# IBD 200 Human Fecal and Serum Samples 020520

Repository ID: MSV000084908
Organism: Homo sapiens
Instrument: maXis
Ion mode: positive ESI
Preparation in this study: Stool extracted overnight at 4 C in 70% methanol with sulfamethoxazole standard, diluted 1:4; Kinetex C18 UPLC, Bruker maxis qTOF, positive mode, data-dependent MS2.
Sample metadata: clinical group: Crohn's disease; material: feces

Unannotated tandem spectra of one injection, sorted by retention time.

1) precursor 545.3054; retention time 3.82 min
87.043:10 89.059:100 90.062:13 95.050:11 133.086:89 134.089:24 155.069:36 173.080:15 177.111:31 199.095:11 217.103:14 218.082:12 221.139:11 243.122:23 261.129:19 305.153:13 327.201:20 349.181:20 365.185:9 393.212:11 437.236:11 463.259:11 481.264:10 535.293:14 542.278:83 542.773:71 543.280:34 543.789:9

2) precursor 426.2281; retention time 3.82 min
123.041:78 258.122:79 423.210:100 424.168:80

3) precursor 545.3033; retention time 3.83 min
87.045:5 89.059:22 111.044:6 125.059:4 133.085:43 134.088:5 155.068:6 173.077:7 175.095:7 177.112:15 195.122:8 199.095:7 217.105:8 239.149:9 243.122:7 244.123:5 261.129:11 287.144:9 305.156:11 327.201:5 349.186:13 393.212:8 437.233:8 532.274:5 542.279:100 542.779:44 543.282:16 543.784:12

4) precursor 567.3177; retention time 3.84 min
89.060:59 120.080:18 133.086:73 177.108:22 195.124:14 217.106:14 239.150:10 245.138:11 251.127:11 287.153:16 305.162:15 327.202:13 339.166:100 340.163:13 341.166:11 349.186:11 375.204:12 424.250:21 436.529:10 437.237:21 452.246:34 453.249:10 564.289:34 564.795:53 565.296:34

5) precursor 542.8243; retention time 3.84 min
73.026:16 87.043:17 89.059:72 90.061:11 99.042:13 111.043:16 131.070:17 133.085:100 137.060:24 155.069:14 173.076:12 174.084:11 177.116:20 195.121:14 199.091:13 217.106:30 243.121:27 261.135:40 305.160:20 331.678:11 349.184:19 350.194:13 388.663:13 393.209:24 433.196:16 437.242:30 463.251:15 534.299:14

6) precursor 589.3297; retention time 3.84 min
89.059:15 133.086:33 177.113:13 197.129:24 261.134:12 288.142:12 305.159:26 306.162:11 393.209:12 437.234:13 503.239:9 542.267:10 569.324:14 586.032:9 586.301:100 586.806:29 587.308:62

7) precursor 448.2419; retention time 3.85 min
89.060:35 133.083:28 283.167:58 317.150:33 329.157:30 369.260:32 370.076:28 432.508:28 435.213:30 445.217:100

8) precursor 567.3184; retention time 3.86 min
86.096:10 87.045:13 89.060:59 95.049:7 111.044:9 113.060:10 133.085:72 155.071:7 177.112:24 199.098:11 211.106:7 217.103:8 239.150:13 243.124:9 261.135:7 283.178:12 331.175:9 339.165:71 371.224:7 424.264:8 437.235:10 452.256:10 481.262:10 542.272:9 564.290:100 564.791:62 565.292:38 565.798:8

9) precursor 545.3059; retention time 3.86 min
87.044:8 89.059:71 111.045:6 120.081:7 133.086:100 134.087:10 137.058:6 155.068:15 177.112:34 188.104:7 199.096:7 206.118:12 215.136:7 221.136:6 239.149:16 243.122:17 283.173:6 287.147:23 305.154:6 327.201:6 331.174:10 332.172:6 333.190:7 375.201:8 393.213:13 542.275:54 542.779:40 543.783:6

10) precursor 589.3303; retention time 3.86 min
89.060:48 90.065:14 113.059:20 131.069:12 133.085:59 155.070:11 157.084:16 177.110:40 213.132:11 217.109:12 239.147:15 243.126:21 263.140:38 287.148:22 299.058:12 305.159:33 394.213:19 415.245:11 437.235:28 438.253:15 481.264:13 525.290:11 567.299:11 586.302:100 586.805:41 587.054:12 587.318:30 587.806:21

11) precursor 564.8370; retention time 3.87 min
83.049:9 87.044:20 89.060:68 111.045:11 131.071:13 133.086:100 137.057:12 177.111:35 199.098:19 208.099:9 217.107:19 239.151:11 243.124:17 261.130:14 287.149:18 305.155:15 306.162:10 327.201:16 331.178:21 339.175:18 349.185:13 375.196:16 376.206:11 393.210:26 415.198:11 437.236:16 556.309:15 562.334:12

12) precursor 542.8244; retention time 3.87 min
81.035:16 87.044:24 89.059:62 99.041:10 109.026:7 111.044:22 113.059:10 131.071:7 133.085:100 134.090:18 155.070:16 157.081:20 177.113:22 195.124:15 199.095:24 217.104:8 218.111:7 221.136:15 225.111:8 243.122:11 261.128:8 263.148:8 283.179:9 287.148:18 305.157:10 331.177:8 349.185:8 528.314:9
